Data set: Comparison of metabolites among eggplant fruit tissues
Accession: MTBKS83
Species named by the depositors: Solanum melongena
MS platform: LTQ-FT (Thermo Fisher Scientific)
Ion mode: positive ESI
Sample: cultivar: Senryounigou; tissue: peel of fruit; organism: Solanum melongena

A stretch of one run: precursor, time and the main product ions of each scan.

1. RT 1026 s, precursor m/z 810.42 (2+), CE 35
[736.63,100]|[680.09,61]|[1164.64,21]|[788.19,20]|[737.56,19]|[681.06,16]|[722.68,15]|[1165.57,12]|[793.25,11]|[1221.62,10]

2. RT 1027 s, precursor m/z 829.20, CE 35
[806.34,100]|[802.59,25]|[800.51,20]|[809.34,19]|[797.45,14]|[803.48,13]|[810.52,11]|[811.68,8]|[635.39,8]|[793.81,7]

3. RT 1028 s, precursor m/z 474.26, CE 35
[222.15,100]|[457.32,21]|[165.07,12]|[223.22,11]|[456.37,9]|[236.18,8]|[458.36,6]|[293.35,5]

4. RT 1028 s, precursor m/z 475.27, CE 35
[222.12,100]|[457.30,20]|[223.20,13]|[165.07,10]|[236.18,8]|[456.32,7]|[458.40,6]

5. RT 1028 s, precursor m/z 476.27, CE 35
[222.18,100]|[223.19,22]|[457.33,18]|[458.31,10]|[165.09,9]|[236.22,8]|[456.33,6]|[293.30,4]

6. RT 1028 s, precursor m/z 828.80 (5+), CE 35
[1008.21,100]|[976.01,57]|[976.69,30]|[1007.30,29]|[979.38,25]|[1003.85,24]|[947.65,19]|[806.70,18]|[1003.13,17]|[971.76,16]

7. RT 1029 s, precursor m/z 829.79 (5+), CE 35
[1007.79,100]|[976.25,97]|[1008.85,32]|[1003.79,30]|[947.55,25]|[806.17,25]|[975.54,23]|[971.66,23]|[1003.00,22]|[1262.79,20]

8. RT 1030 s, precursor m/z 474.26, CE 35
[222.12,100]|[457.29,21]|[223.23,11]|[165.08,10]|[236.10,8]|[456.34,7]|[458.36,6]|[293.31,4]

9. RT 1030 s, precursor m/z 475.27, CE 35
[222.21,100]|[457.31,22]|[223.25,12]|[165.18,11]|[456.35,7]|[236.27,6]|[458.27,6]|[293.30,4]

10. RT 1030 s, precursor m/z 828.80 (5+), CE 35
[976.14,100]|[1008.23,88]|[1007.48,71]|[806.37,36]|[1003.32,35]|[971.58,26]|[979.34,25]|[1262.31,21]|[947.46,21]|[975.09,21]

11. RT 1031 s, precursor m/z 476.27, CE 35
[222.13,100]|[457.32,22]|[223.27,21]|[165.01,10]|[458.33,8]|[236.15,7]|[456.36,6]|[293.32,4]|[253.18,3]

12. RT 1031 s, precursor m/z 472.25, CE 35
[222.12,100]|[223.12,12]|[165.17,6]|[401.19,4]

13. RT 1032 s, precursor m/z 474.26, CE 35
[222.13,100]|[457.29,22]|[223.20,12]|[165.07,10]|[456.26,8]|[236.16,6]|[458.29,5]|[310.40,4]|[293.31,3]

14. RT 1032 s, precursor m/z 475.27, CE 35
[222.16,100]|[457.32,20]|[223.14,15]|[165.20,9]|[236.26,8]|[456.37,8]|[458.33,6]|[293.21,3]

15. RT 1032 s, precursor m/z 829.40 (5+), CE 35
[1007.59,100]|[976.25,71]|[1008.28,46]|[971.61,44]|[975.41,43]|[806.21,36]|[947.06,36]|[1262.49,30]|[1003.72,28]|[1003.06,21]

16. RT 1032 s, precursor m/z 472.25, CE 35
[222.13,100]|[223.26,13]|[165.18,5]|[455.33,4]|[401.34,4]|[453.40,3]

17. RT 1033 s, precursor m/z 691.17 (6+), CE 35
[806.64,100]|[805.98,30]|[947.65,29]|[803.26,24]|[979.50,24]|[780.88,15]|[946.71,14]|[802.52,12]|[974.96,12]|[809.13,12]

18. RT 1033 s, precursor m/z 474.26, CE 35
[222.14,100]|[457.33,21]|[223.28,16]|[165.18,10]|[236.18,8]|[456.34,7]|[458.36,5]|[310.31,4]

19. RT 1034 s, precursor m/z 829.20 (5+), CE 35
[976.35,100]|[1008.16,95]|[1007.30,46]|[979.36,34]|[975.65,34]|[1003.56,31]|[1262.40,28]|[806.23,27]|[946.87,23]|[971.86,23]

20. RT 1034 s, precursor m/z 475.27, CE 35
[222.12,100]|[457.31,20]|[223.15,16]|[165.15,11]|[236.24,8]|[456.30,7]|[458.36,6]|[293.26,4]

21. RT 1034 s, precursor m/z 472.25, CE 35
[222.18,100]|[455.36,17]|[223.26,12]|[454.35,8]|[165.05,8]|[401.20,7]|[453.24,6]|[382.37,4]|[383.34,4]|[462.55,4]

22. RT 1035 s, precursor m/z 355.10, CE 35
[163.06,100]|[145.04,3]

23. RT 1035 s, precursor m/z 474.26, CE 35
[222.12,100]|[457.29,19]|[223.29,13]|[165.09,10]|[456.30,10]|[236.11,7]|[458.33,6]|[293.26,3]

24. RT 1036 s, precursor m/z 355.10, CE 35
[163.06,100]

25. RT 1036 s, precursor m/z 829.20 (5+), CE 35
[1007.90,100]|[975.79,81]|[976.68,46]|[806.31,36]|[1262.36,36]|[979.12,31]|[1004.10,30]|[947.73,28]|[1008.83,19]|[1007.18,18]

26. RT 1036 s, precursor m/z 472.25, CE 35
[222.19,100]|[455.31,77]|[454.34,31]|[383.28,24]|[401.26,19]|[456.38,18]|[223.26,14]|[384.34,9]|[397.31,9]|[165.04,7]

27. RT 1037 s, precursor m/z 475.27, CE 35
[222.16,100]|[457.33,22]|[223.16,14]|[456.37,10]|[165.06,9]|[236.30,7]|[458.26,6]

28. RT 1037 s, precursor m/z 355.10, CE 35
[163.08,100]

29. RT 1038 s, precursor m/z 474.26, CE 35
[222.17,100]|[457.37,22]|[455.36,13]|[456.36,13]|[223.29,12]|[165.10,12]|[454.47,8]|[236.25,8]|[458.45,5]|[310.30,4]

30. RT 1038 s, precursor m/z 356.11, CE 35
[163.09,100]|[164.06,9]
